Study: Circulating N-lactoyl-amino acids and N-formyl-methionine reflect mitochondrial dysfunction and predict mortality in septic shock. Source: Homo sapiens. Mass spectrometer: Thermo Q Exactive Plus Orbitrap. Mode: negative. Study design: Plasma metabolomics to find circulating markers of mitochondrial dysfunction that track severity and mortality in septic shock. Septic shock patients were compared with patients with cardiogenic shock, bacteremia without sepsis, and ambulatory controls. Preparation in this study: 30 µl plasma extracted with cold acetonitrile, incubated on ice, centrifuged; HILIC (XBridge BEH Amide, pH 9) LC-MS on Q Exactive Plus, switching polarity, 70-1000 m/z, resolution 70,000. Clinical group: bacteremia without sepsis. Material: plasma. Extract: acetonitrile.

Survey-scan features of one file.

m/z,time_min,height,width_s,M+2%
288.950,8.94,3.5e4,64,-
104.928,8.94,2.9e4,56,-
344.035,8.94,2.4e4,57,-
501.910,8.94,2.4e4,79,-
136.040,8.94,2.2e4,66,-
131.010,8.94,1.9e4,380,-
185.949,8.96,2.9e4,53,-
213.002,8.99,2.1e4,27,-
130.957,8.99,2.0e4,16,-
92.035,9.01,6.6e5,6,-
88.988,9.01,3.7e5,76,-
104.044,9.01,3.4e4,453,-
119.035,9.03,6.6e5,129,-
111.009,9.03,4.7e5,97,-
293.088,9.03,7.2e4,44,-
590.005,9.03,5.1e4,70,-
523.975,9.03,4.4e4,57,-
291.100,9.03,2.7e4,37,-
154.026,9.03,2.3e4,33,-
830.938,9.03,2.2e4,48,-
87.926,9.03,2.1e4,48,-
463.954,9.05,1.7e5,82,-
710.979,9.05,1.1e5,46,-
688.997,9.05,1.0e5,47,-
300.005,9.05,9.6e4,55,-
477.939,9.05,5.9e4,64,-
86.001,9.05,5.6e4,49,-
103.920,9.05,4.7e4,52,-
625.971,9.05,3.8e4,74,-
808.956,9.05,2.6e4,48,-
509.004,9.05,2.4e4,51,-
786.974,9.05,2.3e4,43,-
636.086,9.05,2.1e4,44,-
291.098,9.05,2.1e4,38,-
850.929,9.05,2.1e4,37,-
465.990,9.07,8.3e4,70,-
483.946,9.07,3.6e4,79,-
291.067,9.07,2.3e4,67,-
144.057,9.07,2.2e4,256,-
261.073,9.07,2.1e4,41,-
190.036,9.09,4.7e5,71,-
479.927,9.09,2.8e4,78,-
485.936,9.11,7.0e4,82,-
567.938,9.11,4.1e4,66,-
508.001,9.13,1.1e5,67,-
116.983,9.13,2.8e4,105,-
240.007,9.13,2.8e4,46,-
172.025,9.13,2.6e4,55,-
190.018,9.13,2.3e4,71,-
195.913,9.13,1.9e4,63,-
425.998,9.15,3.0e5,70,-
343.978,9.15,1.8e5,55,-
274.891,9.15,2.9e4,62,-
112.937,9.15,2.7e4,53,-
124.991,9.15,2.5e4,154,-
641.945,9.15,2.5e4,82,-
726.953,9.15,2.1e4,39,-
191.029,9.18,6.1e4,91,-
344.029,9.18,3.7e4,52,-
293.997,9.18,3.2e4,44,-
233.155,9.18,2.7e4,163,-
119.025,9.18,2.6e4,76,-
156.983,9.18,2.2e4,50,-
581.923,9.18,2.1e4,77,-
372.970,9.20,2.9e4,46,-
94.981,9.22,4.8e5,6,-
461.965,9.22,1.7e5,65,-
273.891,9.22,1.1e5,65,-
294.994,9.22,1.0e5,52,-
343.967,9.22,6.9e4,51,-
559.941,9.22,4.2e4,74,-
112.012,9.22,3.0e4,82,-
226.976,9.22,2.8e4,62,-
464.957,9.22,2.5e4,83,-
227.984,9.22,2.5e4,44,-
116.929,9.24,6.5e5,13,-
118.999,9.24,2.4e4,96,-
344.068,9.26,2.4e4,38,-
424.003,9.26,2.2e4,58,-
427.001,9.28,4.6e4,65,-
191.039,9.28,3.8e4,49,-
605.979,9.28,2.1e4,80,-
543.968,9.30,7.0e4,80,-
583.912,9.30,3.9e4,79,-
343.961,9.30,3.8e4,48,-
190.931,9.30,2.2e4,25,-
200.986,9.32,2.2e5,104,-
193.024,9.32,1.2e5,89,-
191.011,9.32,5.8e4,67,-
541.931,9.32,2.1e4,65,-
281.249,9.34,2.0e4,79,-
118.951,9.39,3.9e4,258,-
191.108,9.39,3.3e4,38,-
166.015,9.39,2.4e4,95,-
551.979,9.39,2.4e4,75,-
255.881,9.41,3.3e4,78,-
294.179,9.51,3.4e4,266,-
351.868,9.51,2.8e4,79,-
201.990,9.51,1.9e4,99,-
191.013,9.54,5.8e4,44,-
561.930,9.54,2.3e4,66,-
344.203,9.56,2.1e4,10,-
227.997,9.58,2.1e4,22,-
389.061,9.60,2.1e4,116,-
395.993,9.64,2.3e4,120,-
238.994,9.71,2.3e4,330,-
366.985,9.75,1.9e4,66,-
160.025,9.79,2.1e4,19,-
139.015,9.79,1.9e4,350,-
191.108,9.90,2.1e4,38,-
144.020,9.94,2.0e4,106,-
340.923,9.99,3.3e4,121,-
172.950,10.03,3.2e4,17,-
141.012,10.18,2.0e4,61,-
100.010,10.18,1.9e4,128,-
173.957,10.27,4.7e5,108,-
260.976,10.27,2.1e5,272,-
342.979,10.27,2.0e4,225,-
198.954,10.49,2.3e4,260,-
368.976,10.55,2.5e4,66,-
360.990,10.55,2.4e4,167,-
270.942,10.57,2.6e4,97,-
200.955,10.60,4.1e4,300,-
119.035,10.75,5.9e5,25,-
247.990,10.81,4.5e4,134,-
166.984,10.84,6.8e5,230,-
345.015,10.95,4.9e4,184,-
446.964,10.95,2.6e4,163,-
320.997,10.99,2.0e4,155,-
282.958,11.03,1.7e5,197,-
360.935,11.03,4.1e4,179,-
119.035,11.16,5.9e5,12,-
364.961,11.16,7.4e4,184,-
178.973,11.19,5.1e5,291,-
84.020,11.19,2.1e4,337,-
278.932,11.21,5.3e4,201,-
380.935,11.21,5.2e4,173,-
276.950,11.21,3.6e4,258,-
294.906,11.23,2.4e4,99,-
305.023,11.30,8.7e4,303,-
387.026,11.30,3.6e4,224,-
284.920,11.30,2.3e4,125,-
122.025,11.32,5.4e4,16,-
78.959,11.34,4.0e5,339,-
194.946,11.36,9.0e4,216,-
314.905,11.36,3.0e4,171,-
223.020,11.40,1.8e5,326,-
334.927,11.40,2.2e4,189,-
173.957,11.43,4.9e5,93,-
254.913,11.43,2.9e4,114,-
320.913,11.43,2.1e4,180,-
246.950,11.51,5.4e4,181,-
122.025,11.51,5.2e4,7,-
198.984,11.54,3.2e4,214,-
119.035,11.58,6.2e5,51,-
298.932,11.60,1.1e5,255,-
313.931,11.60,7.4e4,340,-
122.025,11.62,5.2e4,9,-
198.918,11.64,2.9e4,147,-
191.011,11.67,3.5e4,38,-
276.895,11.71,3.0e4,135,-
216.928,11.73,1.0e5,199,-
336.888,11.82,2.3e4,142,-
175.946,11.86,2.5e4,236,-
174.947,11.93,4.6e5,280,-
256.950,11.95,5.5e4,221,-
350.861,11.97,5.0e4,231,-
98.949,11.97,3.6e4,247,-
176.936,11.97,3.6e4,212,-
191.011,11.97,3.5e4,113,-
252.924,12.02,1.5e5,133,-
312.891,12.02,4.1e4,122,-
118.999,12.19,2.0e4,135,-
116.983,12.26,2.1e4,184,-
234.914,12.28,8.8e4,151,-
330.902,12.30,4.1e4,122,-
119.035,12.32,5.9e5,90,-
91.030,12.32,1.2e5,25,-
191.013,12.45,3.0e4,75,-
172.950,12.72,3.7e4,172,-
173.957,12.74,4.8e5,18,-
77.016,12.94,3.9e4,430,-
172.950,12.96,4.2e4,38,-
172.952,13.07,3.5e4,20,-
91.030,13.16,1.2e5,13,-
173.957,13.25,5.5e5,26,-
172.950,13.40,4.4e4,22,-
91.030,13.42,1.2e5,9,-
312.891,13.44,4.0e4,36,-
191.013,13.49,2.3e4,21,-
91.030,13.51,1.3e5,26,-
255.880,13.55,3.7e4,80,-
173.957,13.58,5.7e5,15,-
166.984,13.60,6.4e5,42,-
191.011,13.60,2.2e4,37,-
172.951,13.69,4.9e4,24,-
173.957,13.71,6.0e5,8,-
344.006,13.71,8.2e4,163,-
273.891,13.71,7.8e4,88,-
236.971,13.71,5.4e4,133,-
